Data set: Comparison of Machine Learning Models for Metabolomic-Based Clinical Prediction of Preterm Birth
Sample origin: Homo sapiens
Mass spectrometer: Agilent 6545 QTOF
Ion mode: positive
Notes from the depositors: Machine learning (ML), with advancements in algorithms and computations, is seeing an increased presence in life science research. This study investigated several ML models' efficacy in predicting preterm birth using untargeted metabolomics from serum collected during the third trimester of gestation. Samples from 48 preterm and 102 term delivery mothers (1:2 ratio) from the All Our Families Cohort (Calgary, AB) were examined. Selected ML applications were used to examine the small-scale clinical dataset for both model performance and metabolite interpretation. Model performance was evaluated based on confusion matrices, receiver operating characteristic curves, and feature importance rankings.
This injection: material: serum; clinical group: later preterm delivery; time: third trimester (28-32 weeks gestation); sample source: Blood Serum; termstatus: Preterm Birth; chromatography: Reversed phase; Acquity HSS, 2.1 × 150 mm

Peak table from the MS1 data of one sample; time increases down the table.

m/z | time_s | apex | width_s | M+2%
300.632 | 584 | 6.6e2 | 6 | -
560.296 | 584 | 6.6e2 | 4 | -
514.393 | 584 | 6.0e2 | 4 | -
519.348 | 585 | 3.2e3 | 4 | -
305.135 | 585 | 7.4e2 | 4 | -
972.576 | 585 | 9.2e2 | 3 | -
406.271 | 585 | 5.9e2 | 13 | -
621.280 | 586 | 9.3e2 | 7 | -
341.207 | 586 | 9.3e2 | 5 | -
265.142 | 586 | 6.8e2 | 5 | -
651.296 | 586 | 5.8e2 | 4 | -
475.322 | 586 | 4.5e3 | 4 | -
140.068 | 586 | 2.4e3 | 4 | -
557.352 | 586 | 1.0e3 | 14 | -
426.340 | 586 | 6.5e2 | 4 | -
414.785 | 586 | 1.3e3 | 14 | -
470.366 | 586 | 8.1e2 | 4 | -
236.221 | 587 | 6.3e2 | 4 | -
219.195 | 587 | 1.5e3 | 4 | -
379.171 | 587 | 9.4e2 | 4 | -
553.871 | 587 | 1.4e3 | 13 | -
511.249 | 587 | 9.0e2 | 6 | -
695.438 | 587 | 7.0e2 | 14 | -
327.212 | 588 | 6.1e2 | 3 | -
273.109 | 588 | 2.9e3 | 5 | -
411.270 | 588 | 2.1e3 | 3 | -
528.408 | 589 | 8.0e2 | 10 | -
363.176 | 589 | 2.0e3 | 4 | -
471.287 | 589 | 7.7e2 | 13 | -
454.291 | 589 | 1.4e3 | 4 | -
347.160 | 590 | 9.9e2 | 6 | -
673.924 | 590 | 8.3e2 | 14 | -
531.858 | 591 | 1.8e3 | 13 | -
391.163 | 591 | 1.7e3 | 4 | -
437.192 | 591 | 1.4e3 | 8 | -
307.187 | 591 | 8.9e2 | 3 | -
223.103 | 591 | 7.8e2 | 4 | -
762.555 | 591 | 7.5e2 | 12 | -
202.591 | 591 | 1.9e3 | 4 | -
157.083 | 591 | 8.3e2 | 19 | -
411.197 | 591 | 6.7e2 | 4 | -
179.588 | 591 | 5.9e2 | 4 | -
311.197 | 591 | 1.6e3 | 4 | -
263.197 | 591 | 7.7e2 | 6 | -
315.230 | 591 | 7.0e2 | 4 | -
372.346 | 592 | 8.6e2 | 6 | -
379.207 | 592 | 2.0e3 | 4 | -
673.422 | 592 | 1.5e3 | 11 | -
392.772 | 592 | 6.9e2 | 9 | -
508.336 | 593 | 6.2e2 | 5 | -
456.611 | 593 | 8.1e2 | 11 | -
297.146 | 594 | 7.5e2 | 5 | -
339.213 | 594 | 3.2e3 | 3 | -
509.845 | 594 | 2.2e3 | 13 | -
381.223 | 594 | 1.0e3 | 7 | -
434.224 | 595 | 1.2e3 | 3 | -
347.216 | 595 | 5.8e2 | 8 | -
333.166 | 595 | 1.3e3 | 6 | -
651.409 | 595 | 1.9e3 | 13 | -
501.331 | 595 | 1.1e3 | 13 | -
510.346 | 596 | 1.2e3 | 14 | -
724.488 | 596 | 2.5e3 | 11 | -
373.236 | 596 | 1.7e3 | 10 | -
365.191 | 596 | 8.5e2 | 4 | -
648.931 | 596 | 6.6e2 | 12 | -
501.834 | 597 | 6.5e2 | 11 | -
315.194 | 597 | 1.3e3 | 4 | -
201.976 | 597 | 6.8e2 | 18 | -
546.353 | 598 | 1.4e3 | 4 | -
317.208 | 598 | 8.4e2 | 8 | -
718.528 | 598 | 8.2e2 | 9 | -
310.156 | 598 | 1.8e3 | 4 | 37
568.334 | 598 | 5.8e2 | 5 | -
215.106 | 598 | 1.3e3 | 3 | -
206.101 | 598 | 1.2e3 | 4 | -
249.183 | 598 | 1.0e3 | 6 | -
142.976 | 598 | 9.7e2 | 19 | -
421.745 | 598 | 6.6e2 | 4 | -
299.161 | 599 | 3.2e3 | 3 | -
161.096 | 599 | 1.5e3 | 4 | -
194.593 | 599 | 1.3e3 | 4 | -
101.949 | 599 | 1.2e3 | 19 | -
393.156 | 599 | 1.1e3 | 4 | -
479.821 | 599 | 5.8e2 | 14 | -
185.588 | 599 | 2.2e3 | 4 | -
209.117 | 599 | 1.3e3 | 3 | -
269.137 | 599 | 1.2e3 | 3 | -
294.205 | 599 | 8.3e2 | 4 | -
395.202 | 599 | 7.4e2 | 4 | -
449.147 | 599 | 6.8e2 | 3 | -
671.374 | 599 | 6.6e2 | 3 | -
328.179 | 599 | 6.1e2 | 3 | -
345.166 | 599 | 5.9e2 | 6 | -
629.396 | 599 | 3.1e3 | 11 | -
332.221 | 599 | 8.9e2 | 4 | -
570.354 | 599 | 8.3e2 | 5 | -
237.112 | 599 | 8.1e2 | 4 | -
487.832 | 600 | 2.5e3 | 11 | -
479.319 | 600 | 1.1e3 | 13 | -
363.156 | 600 | 8.4e2 | 5 | -
626.918 | 600 | 9.1e2 | 12 | -
321.166 | 600 | 6.7e2 | 4 | -
519.985 | 600 | 6.0e2 | 12 | -
957.630 | 601 | 5.8e2 | 14 | -
186.185 | 601 | 9.7e2 | 5 | -
351.181 | 601 | 7.7e2 | 4 | -
490.812 | 602 | 4.7e3 | 11 | -
295.225 | 602 | 6.6e2 | 3 | -
539.317 | 602 | 4.1e3 | 7 | -
476.273 | 602 | 3.4e3 | 4 | -
604.905 | 602 | 1.2e3 | 14 | -
246.623 | 602 | 1.8e3 | 4 | -
674.503 | 602 | 8.2e2 | 11 | -
495.292 | 602 | 7.8e2 | 4 | -
277.215 | 602 | 7.8e2 | 4 | -
313.234 | 602 | 7.4e2 | 6 | -
269.208 | 602 | 6.5e2 | 12 | -
327.192 | 603 | 1.1e3 | 6 | -
357.200 | 603 | 6.5e2 | 6 | -
607.383 | 603 | 4.1e3 | 12 | -
257.151 | 604 | 1.1e3 | 3 | -
305.208 | 604 | 6.2e2 | 16 | -
349.161 | 604 | 9.3e2 | 3 | -
505.310 | 604 | 8.4e2 | 6 | -
429.141 | 604 | 5.9e2 | 3 | -
329.207 | 604 | 3.4e3 | 3 | -
279.194 | 605 | 8.5e2 | 4 | -
605.406 | 605 | 8.9e2 | 10 | -
608.386 | 605 | 8.3e2 | 14 | -
465.819 | 605 | 2.1e3 | 14 | -
457.305 | 606 | 1.1e3 | 13 | -
830.549 | 606 | 7.0e2 | 3 | -
603.297 | 606 | 2.6e3 | 6 | -
523.297 | 606 | 7.2e2 | 4 | -
580.290 | 606 | 1.7e3 | 7 | -
597.280 | 606 | 1.1e3 | 7 | -
276.633 | 606 | 9.9e2 | 6 | -
586.307 | 607 | 4.2e3 | 5 | -
765.986 | 607 | 3.9e3 | 4 | -
962.591 | 607 | 1.7e3 | 4 | 17
913.605 | 607 | 1.5e3 | 9 | -
534.292 | 607 | 9.9e2 | 5 | -
808.474 | 607 | 9.7e2 | 4 | -
799.980 | 607 | 7.1e2 | 3 | -
574.378 | 607 | 6.7e2 | 11 | -
298.144 | 607 | 1.1e3 | 6 | -
295.643 | 607 | 9.1e2 | 7 | -
297.146 | 607 | 2.9e3 | 7 | -
524.298 | 607 | 1.7e3 | 5 | -
762.977 | 607 | 1.4e3 | 4 | -
296.145 | 607 | 1.0e3 | 6 | -
526.302 | 607 | 8.6e2 | 5 | -
595.255 | 607 | 6.6e2 | 7 | -
604.300 | 607 | 6.0e2 | 6 | -
499.346 | 608 | 9.5e2 | 5 | -
522.795 | 608 | 8.0e2 | 4 | -
540.319 | 608 | 1.3e3 | 11 | -
292.654 | 608 | 1.5e3 | 6 | -
445.312 | 608 | 1.4e3 | 7 | -
724.457 | 609 | 5.8e2 | 11 | -
586.373 | 609 | 9.4e2 | 14 | -
870.581 | 609 | 8.6e2 | 12 | -
267.171 | 610 | 2.7e3 | 3 | -
582.892 | 610 | 1.4e3 | 13 | -
298.176 | 610 | 3.2e3 | 4 | -
140.068 | 610 | 2.0e3 | 6 | -
98.984 | 610 | 1.3e3 | 4 | -
312.229 | 610 | 6.9e2 | 4 | -
585.872 | 611 | 2.7e3 | 14 | -
869.578 | 611 | 2.1e3 | 11 | -
630.476 | 611 | 8.4e2 | 9 | -
583.394 | 611 | 1.1e3 | 14 | -
702.443 | 611 | 8.8e2 | 12 | -
585.370 | 612 | 4.1e3 | 15 | -
345.166 | 612 | 9.2e2 | 4 | -
605.327 | 612 | 7.1e2 | 3 | -
444.307 | 612 | 9.4e2 | 13 | -
490.634 | 612 | 6.2e2 | 16 | -
561.380 | 613 | 1.2e3 | 12 | -
475.959 | 613 | 8.2e2 | 11 | -
435.293 | 613 | 9.7e2 | 11 | -
443.806 | 614 | 2.2e3 | 11 | -
349.161 | 614 | 1.8e3 | 4 | -
365.192 | 614 | 1.2e3 | 6 | -
443.182 | 614 | 1.2e3 | 10 | -
321.240 | 614 | 8.9e2 | 6 | -
476.292 | 614 | 8.1e2 | 10 | -
280.654 | 615 | 1.2e3 | 5 | -
552.364 | 615 | 8.1e2 | 13 | -
319.223 | 615 | 1.7e3 | 5 | -
544.335 | 615 | 1.6e3 | 5 | -
366.299 | 615 | 1.1e3 | 4 | -
91.007 | 615 | 9.9e2 | 21 | -
560.879 | 615 | 1.7e3 | 12 | -
447.286 | 615 | 1.0e3 | 13 | -
530.353 | 616 | 9.6e2 | 11 | -
680.430 | 617 | 1.4e3 | 12 | -
319.186 | 617 | 6.1e2 | 5 | -
421.792 | 617 | 1.6e3 | 10 | -
69.994 | 618 | 2.6e3 | 132 | -
70.991 | 618 | 1.2e3 | 125 | -
826.556 | 618 | 9.8e2 | 10 | -
287.197 | 618 | 7.8e2 | 5 | -
243.135 | 618 | 7.5e2 | 7 | -
539.869 | 618 | 5.9e2 | 12 | -
322.200 | 618 | 1.0e3 | 4 | -
204.138 | 618 | 2.0e3 | 4 | -
424.772 | 619 | 3.1e3 | 11 | -
461.283 | 619 | 8.7e2 | 14 | -
281.210 | 619 | 8.3e2 | 4 | -
825.552 | 619 | 3.0e3 | 11 | -
372.273 | 619 | 2.7e3 | 3 | -
538.866 | 619 | 2.1e3 | 13 | -
371.179 | 619 | 6.6e2 | 4 | -
379.207 | 619 | 6.2e2 | 3 | -
530.855 | 619 | 6.1e2 | 12 | -
413.279 | 619 | 7.8e2 | 10 | -
203.599 | 620 | 1.4e3 | 4 | -
345.166 | 620 | 1.0e3 | 5 | -
422.294 | 620 | 7.1e2 | 12 | -
293.207 | 620 | 1.2e3 | 10 | -
665.441 | 620 | 7.7e2 | 4 | -
658.417 | 620 | 1.9e3 | 12 | -
542.347 | 620 | 1.3e3 | 13 | -
586.450 | 620 | 5.9e2 | 9 | -
502.289 | 621 | 1.1e3 | 4 | -
480.307 | 621 | 3.7e3 | 4 | -
539.367 | 621 | 1.3e3 | 13 | -
259.631 | 621 | 6.7e2 | 4 | -
658.918 | 621 | 1.3e3 | 13 | -
621.416 | 621 | 1.3e3 | 4 | -
140.951 | 621 | 6.6e2 | 77 | -
238.626 | 621 | 5.9e2 | 5 | -
178.088 | 622 | 1.9e3 | 3 | -
460.278 | 622 | 1.2e3 | 3 | -
655.939 | 622 | 6.7e2 | 12 | -
438.296 | 622 | 3.7e3 | 4 | -
577.391 | 623 | 2.4e3 | 4 | -
399.174 | 623 | 1.5e3 | 4 | -
333.166 | 623 | 1.5e3 | 4 | -
354.262 | 623 | 6.4e2 | 5 | -
446.608 | 623 | 6.2e2 | 12 | -
224.093 | 623 | 6.7e2 | 4 | -
520.334 | 623 | 1.4e3 | 14 | -
416.164 | 623 | 1.0e3 | 3 | -
393.156 | 623 | 7.6e2 | 3 | -
335.181 | 623 | 6.6e2 | 5 | -
194.593 | 624 | 4.1e3 | 4 | -
249.184 | 624 | 2.2e3 | 4 | -
636.905 | 624 | 1.8e3 | 14 | -
508.338 | 624 | 1.1e3 | 12 | -
528.408 | 624 | 7.3e2 | 4 | -
547.344 | 624 | 6.9e2 | 5 | -
533.364 | 625 | 4.0e3 | 4 | -
569.299 | 625 | 1.1e3 | 4 | -
575.315 | 625 | 1.1e3 | 3 | -
548.378 | 625 | 3.5e3 | 3 | -
516.853 | 625 | 2.1e3 | 14 | -
402.759 | 625 | 1.6e3 | 12 | -
513.340 | 625 | 1.6e3 | 4 | -
781.526 | 625 | 4.5e3 | 10 | -
285.152 | 625 | 2.8e3 | 3 | -
365.134 | 625 | 7.9e2 | 4 | -
576.408 | 626 | 2.0e3 | 3 | -
484.382 | 626 | 1.0e3 | 4 | -
636.404 | 626 | 2.8e3 | 13 | -
606.305 | 626 | 5.8e2 | 7 | -
263.197 | 627 | 1.0e3 | 9 | -
440.356 | 627 | 8.3e2 | 5 | -
402.257 | 627 | 3.9e3 | 13 | -
104.106 | 627 | 1.6e3 | 5 | -
289.640 | 627 | 1.5e3 | 5 | -
633.926 | 627 | 9.0e2 | 15 | -
612.323 | 627 | 6.6e2 | 5 | -
623.297 | 627 | 6.6e2 | 5 | -
776.570 | 627 | 6.6e2 | 11 | -
629.312 | 627 | 6.3e2 | 5 | -
247.226 | 627 | 5.9e2 | 4 | -
140.068 | 627 | 1.7e3 | 5 | -
396.330 | 627 | 6.1e2 | 4 | -
533.148 | 628 | 9.8e2 | 3 | -
451.228 | 628 | 6.5e2 | 4 | -
509.982 | 628 | 6.5e2 | 13 | -
336.309 | 628 | 6.1e2 | 5 | -
317.207 | 628 | 8.2e2 | 4 | -
290.638 | 628 | 6.9e2 | 6 | -
260.657 | 628 | 1.0e3 | 6 | -
352.304 | 628 | 6.3e2 | 4 | -
331.223 | 629 | 3.1e3 | 6 | -
482.359 | 629 | 3.9e3 | 6 | -
480.343 | 629 | 2.2e3 | 5 | -
545.378 | 629 | 9.6e2 | 4 | -
502.325 | 629 | 6.9e2 | 6 | -
971.646 | 629 | 6.0e2 | 9 | -
327.249 | 630 | 1.2e3 | 4 | -
418.740 | 630 | 6.2e2 | 3 | -
504.348 | 630 | 3.4e3 | 4 | -
249.124 | 630 | 2.6e3 | 4 | -
503.257 | 630 | 1.3e3 | 4 | -
497.241 | 630 | 1.1e3 | 4 | -
361.131 | 630 | 6.4e2 | 4 | -
315.134 | 631 | 3.8e3 | 5 | 7
161.096 | 631 | 3.8e3 | 4 | -
199.093 | 631 | 1.9e3 | 4 | -
441.283 | 631 | 8.3e2 | 3 | -
259.063 | 631 | 7.8e2 | 4 | -
612.414 | 631 | 7.7e2 | 13 | -
178.581 | 631 | 7.2e2 | 4 | -
175.111 | 631 | 5.9e2 | 3 | -
575.332 | 631 | 4.7e3 | 3 | -
614.391 | 631 | 3.6e3 | 13 | -
203.106 | 631 | 1.6e3 | 4 | -
277.179 | 631 | 1.5e3 | 4 | -
495.341 | 631 | 1.2e3 | 14 | -
57.069 | 631 | 1.2e3 | 4 | -
367.148 | 631 | 8.7e2 | 4 | -
300.089 | 631 | 8.1e2 | 4 | -
318.062 | 631 | 6.8e2 | 4 | -
486.326 | 631 | 1.0e3 | 12 | -
258.110 | 631 | 7.1e2 | 5 | -
611.913 | 632 | 1.1e3 | 13 | -
495.306 | 633 | 9.0e2 | 11 | -
494.840 | 633 | 2.3e3 | 12 | -
547.379 | 633 | 2.6e3 | 8 | -
498.321 | 634 | 1.3e3 | 14 | -
283.223 | 634 | 1.5e3 | 4 | -
732.544 | 634 | 6.3e2 | 10 | -
380.244 | 635 | 1.1e3 | 10 | -
589.900 | 637 | 1.4e3 | 12 | -
927.620 | 637 | 8.2e2 | 11 | -
709.450 | 637 | 7.3e2 | 14 | -
480.630 | 637 | 7.1e2 | 14 | -
472.827 | 638 | 2.1e3 | 14 | -
399.198 | 638 | 1.3e3 | 4 | -
361.233 | 638 | 6.2e2 | 4 | -
236.164 | 639 | 4.2e3 | 3 | -
335.182 | 640 | 2.3e3 | 4 | -
277.179 | 640 | 2.1e3 | 4 | -
421.231 | 640 | 1.9e3 | 3 | -
262.143 | 640 | 7.4e2 | 4 | -
178.581 | 640 | 1.7e3 | 3 | -
199.093 | 640 | 9.3e2 | 4 | -
464.312 | 640 | 2.4e3 | 6 | -
465.955 | 641 | 7.9e2 | 13 | -
559.373 | 641 | 6.1e2 | 14 | -
687.939 | 642 | 7.6e2 | 13 | -
283.223 | 642 | 1.5e3 | 4 | -
142.976 | 642 | 9.6e2 | 69 | -
693.474 | 643 | 4.3e3 | 10 | 6
567.887 | 643 | 1.6e3 | 13 | -
687.438 | 643 | 1.1e3 | 13 | -
311.197 | 643 | 6.6e2 | 8 | -
466.289 | 643 | 6.5e2 | 11 | -
571.367 | 644 | 1.0e3 | 14 | -
883.594 | 645 | 1.3e3 | 11 | -
503.353 | 645 | 8.5e2 | 7 | -
371.275 | 645 | 7.6e2 | 15 | -
92.503 | 646 | 5.9e2 | 113 | -
450.814 | 646 | 1.7e3 | 12 | -
665.425 | 646 | 1.6e3 | 13 | -
354.262 | 646 | 1.4e3 | 4 | -
442.300 | 646 | 6.2e2 | 14 | -
451.315 | 648 | 9.2e2 | 11 | -
548.853 | 648 | 3.0e3 | 13 | -
335.124 | 648 | 1.3e3 | 3 | -
281.171 | 648 | 8.2e2 | 5 | -
367.186 | 648 | 1.1e3 | 6 | -
545.874 | 649 | 1.9e3 | 13 | -
508.374 | 649 | 1.4e3 | 7 | -
567.348 | 649 | 1.4e3 | 5 | -
124.964 | 649 | 7.3e2 | 132 | -
537.360 | 650 | 7.7e2 | 11 | -
295.166 | 651 | 1.0e3 | 4 | -
409.197 | 651 | 1.7e3 | 4 | -
649.447 | 652 | 2.5e3 | 9 | -
643.913 | 652 | 1.5e3 | 12 | -
431.278 | 653 | 4.5e3 | 11 | -
428.800 | 653 | 9.9e2 | 12 | -
643.412 | 654 | 1.9e3 | 13 | -
431.780 | 654 | 1.7e3 | 12 | -
314.304 | 654 | 1.1e3 | 3 | -
354.262 | 655 | 3.1e3 | 3 | -
640.934 | 655 | 7.9e2 | 13 | -
839.568 | 655 | 1.7e3 | 11 | -
309.205 | 655 | 8.7e2 | 3 | -
329.207 | 655 | 8.2e2 | 5 | -
269.246 | 655 | 6.6e2 | 4 | -
339.157 | 655 | 1.9e3 | 4 | -
518.366 | 655 | 9.7e2 | 3 | -
326.231 | 655 | 6.5e2 | 3 | -
341.152 | 656 | 8.7e2 | 4 | -
524.362 | 656 | 1.1e3 | 12 | -
371.275 | 656 | 6.1e2 | 6 | -
515.347 | 657 | 7.2e2 | 11 | -
315.228 | 657 | 6.5e2 | 9 | -
325.219 | 657 | 6.1e2 | 4 | -
579.290 | 657 | 2.1e3 | 4 | -
280.159 | 657 | 8.7e2 | 5 | -
149.023 | 658 | 3.7e3 | 4 | -
324.216 | 658 | 2.8e3 | 5 | -
